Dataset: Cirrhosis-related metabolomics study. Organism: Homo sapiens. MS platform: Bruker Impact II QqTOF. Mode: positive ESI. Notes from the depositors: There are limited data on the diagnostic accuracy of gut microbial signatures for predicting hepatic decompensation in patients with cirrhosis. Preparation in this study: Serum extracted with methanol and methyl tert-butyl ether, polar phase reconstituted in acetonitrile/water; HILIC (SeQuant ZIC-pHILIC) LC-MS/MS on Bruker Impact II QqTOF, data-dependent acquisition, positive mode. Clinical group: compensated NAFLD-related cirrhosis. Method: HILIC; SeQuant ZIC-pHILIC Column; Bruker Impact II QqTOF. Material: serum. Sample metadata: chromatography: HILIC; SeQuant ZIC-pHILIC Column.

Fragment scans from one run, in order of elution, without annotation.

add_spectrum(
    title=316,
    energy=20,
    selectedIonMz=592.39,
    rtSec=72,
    ms2=[(114.07,40.5),(116.08,46.9),(118.09,100.0)]
)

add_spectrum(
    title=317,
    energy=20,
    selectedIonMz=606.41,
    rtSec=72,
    ms2=[(132.11,100.0),(606.41,43.3)]
)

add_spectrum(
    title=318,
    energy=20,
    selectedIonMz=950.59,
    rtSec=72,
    ms2=[(419.24,18.3),(420.25,6.0),(473.97,6.0),(475.30,100.0),(476.31,26.8),(950.60,22.3)]
)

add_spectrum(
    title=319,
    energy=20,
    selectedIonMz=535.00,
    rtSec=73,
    ms2=[(363.18,81.3),(419.24,65.0),(475.31,100.0)]
)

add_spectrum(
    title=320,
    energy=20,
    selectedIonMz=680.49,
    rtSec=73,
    ms2=[(607.40,26.3),(608.40,12.5),(663.46,100.0),(664.47,53.4),(665.46,15.6)]
)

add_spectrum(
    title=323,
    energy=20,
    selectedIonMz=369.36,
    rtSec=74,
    ms2=[(81.07,23.4),(95.09,33.8),(109.11,21.7),(147.12,21.0),(161.14,31.5),(369.36,100.0)]
)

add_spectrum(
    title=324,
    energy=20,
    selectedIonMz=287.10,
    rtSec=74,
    ms2=[(153.02,100.0),(287.10,60.1)]
)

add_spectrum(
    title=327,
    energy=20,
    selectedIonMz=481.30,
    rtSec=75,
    ms2=[(365.33,86.1),(369.36,62.2),(463.30,100.0),(464.30,47.4)]
)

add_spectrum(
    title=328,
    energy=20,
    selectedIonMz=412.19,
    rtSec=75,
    ms2=[(119.09,60.2),(332.23,100.0),(412.19,53.7)]
)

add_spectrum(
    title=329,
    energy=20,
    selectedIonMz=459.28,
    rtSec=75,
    ms2=[(363.32,100.0),(403.21,77.0)]
)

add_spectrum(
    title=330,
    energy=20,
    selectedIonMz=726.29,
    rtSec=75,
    ms2=[(419.24,48.7),(475.31,100.0),(476.32,32.0)]
)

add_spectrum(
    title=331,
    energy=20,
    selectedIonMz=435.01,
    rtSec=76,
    ms2=[(119.09,100.0)]
)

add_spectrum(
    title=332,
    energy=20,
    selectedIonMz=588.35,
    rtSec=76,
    ms2=[(114.07,100.0)]
)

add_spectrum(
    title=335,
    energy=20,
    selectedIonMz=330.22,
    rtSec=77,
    ms2=[(91.06,100.0)]
)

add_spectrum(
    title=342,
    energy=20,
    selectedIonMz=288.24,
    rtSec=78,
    ms2=[(153.02,100.0),(253.20,93.4),(271.21,79.3)]
)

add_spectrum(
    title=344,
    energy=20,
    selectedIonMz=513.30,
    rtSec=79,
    ms2=[(379.34,61.3),(511.28,68.7),(513.29,100.0)]
)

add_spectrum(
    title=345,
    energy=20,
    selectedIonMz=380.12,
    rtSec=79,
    ms2=[(380.12,100.0)]
)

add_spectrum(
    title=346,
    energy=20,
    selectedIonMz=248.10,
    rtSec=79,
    ms2=[(246.21,100.0)]
)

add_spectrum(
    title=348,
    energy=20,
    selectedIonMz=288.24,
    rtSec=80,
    ms2=[(153.02,35.8),(159.12,26.5),(253.20,100.0),(271.21,70.3)]
)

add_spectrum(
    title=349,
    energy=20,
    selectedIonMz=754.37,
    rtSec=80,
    ms2=[(271.21,38.3),(273.23,10.5),(288.24,100.0),(289.24,22.4),(290.26,26.7),(388.22,35.5)]
)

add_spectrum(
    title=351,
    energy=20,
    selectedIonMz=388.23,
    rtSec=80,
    ms2=[(255.22,100.0)]
)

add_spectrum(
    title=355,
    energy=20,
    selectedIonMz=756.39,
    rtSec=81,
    ms2=[(255.22,6.1),(271.21,30.5),(272.22,7.6),(273.23,16.0),(288.24,100.0),(289.24,25.1),(290.25,54.1),(291.26,8.4),(306.25,6.7),(386.21,8.9),(388.22,44.0),(389.23,10.9)]
)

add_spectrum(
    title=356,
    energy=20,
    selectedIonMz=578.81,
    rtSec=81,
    ms2=[(271.21,42.3),(288.24,100.0)]
)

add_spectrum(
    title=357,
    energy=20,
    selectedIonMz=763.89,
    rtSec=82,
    ms2=[(288.24,100.0),(289.24,26.5)]
)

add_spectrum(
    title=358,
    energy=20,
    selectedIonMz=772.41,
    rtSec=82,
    ms2=[(271.21,12.5),(288.24,100.0),(289.24,20.8),(290.26,13.1),(386.21,10.6),(388.22,16.7)]
)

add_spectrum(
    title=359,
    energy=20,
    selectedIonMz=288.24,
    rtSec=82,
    ms2=[(143.09,23.7),(145.11,24.1),(153.02,25.6),(213.17,32.9),(253.20,84.6),(254.20,29.4),(271.21,100.0)]
)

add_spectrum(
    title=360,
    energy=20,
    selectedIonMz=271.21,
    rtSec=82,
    ms2=[(145.11,57.4),(253.20,100.0),(271.21,66.3)]
)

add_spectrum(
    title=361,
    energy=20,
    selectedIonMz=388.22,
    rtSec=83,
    ms2=[(126.03,100.0)]
)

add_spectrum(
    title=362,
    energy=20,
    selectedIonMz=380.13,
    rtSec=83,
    ms2=[(300.17,72.5),(380.12,100.0)]
)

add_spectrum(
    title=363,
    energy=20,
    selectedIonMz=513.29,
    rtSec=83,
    ms2=[(495.28,56.0),(513.30,100.0)]
)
